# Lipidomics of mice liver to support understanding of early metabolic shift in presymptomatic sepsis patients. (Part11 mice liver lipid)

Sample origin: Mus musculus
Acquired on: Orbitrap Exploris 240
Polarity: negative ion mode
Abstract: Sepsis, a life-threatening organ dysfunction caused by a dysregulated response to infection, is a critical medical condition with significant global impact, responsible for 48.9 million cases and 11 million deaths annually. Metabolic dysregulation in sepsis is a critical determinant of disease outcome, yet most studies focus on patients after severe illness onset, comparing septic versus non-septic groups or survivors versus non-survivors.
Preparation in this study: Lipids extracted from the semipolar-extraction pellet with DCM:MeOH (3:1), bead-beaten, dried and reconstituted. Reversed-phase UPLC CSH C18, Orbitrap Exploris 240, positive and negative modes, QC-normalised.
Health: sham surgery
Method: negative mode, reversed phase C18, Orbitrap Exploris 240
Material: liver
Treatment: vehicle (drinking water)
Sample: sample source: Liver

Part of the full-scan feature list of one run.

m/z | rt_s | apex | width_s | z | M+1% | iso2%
949.505 | 461 | 1.2e5 | 15 | - | - | -
1136.483 | 461 | 1.1e5 | 9 | 1 | 82 | -
1084.469 | 461 | 9.7e4 | 10 | - | - | -
894.546 | 461 | 9.2e4 | 14 | - | - | -
1064.482 | 461 | 8.6e4 | 9 | - | - | -
688.492 | 461 | 8.0e4 | 9 | - | - | -
1046.496 | 461 | 7.6e4 | 9 | - | - | -
217.866 | 462 | 3.7e5 | 3 | - | - | -
1007.535 | 462 | 3.7e5 | 5 | 1 | 44 | -
205.988 | 462 | 3.4e5 | 3 | - | - | -
231.932 | 462 | 3.3e5 | 10 | - | - | -
229.921 | 462 | 3.2e5 | 3 | - | - | -
227.895 | 462 | 2.7e5 | 5 | - | - | -
241.946 | 462 | 2.5e5 | 3 | - | - | -
512.167 | 462 | 2.5e5 | 7 | - | - | -
892.084 | 462 | 2.2e5 | 3 | 1 | 76 | 109
205.840 | 462 | 2.2e5 | 3 | - | - | -
239.903 | 462 | 2.2e5 | 4 | - | - | -
229.874 | 462 | 2.1e5 | 10 | - | - | -
989.494 | 462 | 2.1e5 | 13 | - | - | -
1061.476 | 462 | 2.0e5 | 5 | - | - | -
207.837 | 462 | 1.9e5 | 3 | - | - | -
522.195 | 462 | 1.9e5 | 5 | - | - | -
271.921 | 462 | 1.7e5 | 3 | - | - | -
994.492 | 462 | 1.5e5 | 5 | - | - | -
281.950 | 462 | 1.5e5 | 3 | - | - | -
1123.447 | 462 | 1.4e5 | 3 | - | - | -
323.997 | 462 | 1.1e5 | 4 | - | - | -
626.253 | 462 | 1.1e5 | 3 | - | - | -
636.281 | 462 | 7.7e4 | 6 | - | - | -
318.937 | 462 | 7.4e4 | 6 | - | - | -
204.974 | 462 | 2.6e5 | 10 | - | - | -
300.013 | 463 | 9.7e4 | 14 | - | - | -
1058.467 | 463 | 8.7e4 | 7 | 1 | 76 | -
222.985 | 463 | 8.1e4 | 9 | - | - | -
203.978 | 463 | 6.9e4 | 8 | - | - | -
494.245 | 464 | 3.5e5 | 26 | - | - | -
242.943 | 464 | 2.2e5 | 8 | - | - | -
1198.451 | 464 | 8.8e4 | 9 | - | - | -
258.952 | 464 | 7.8e4 | 19 | - | - | -
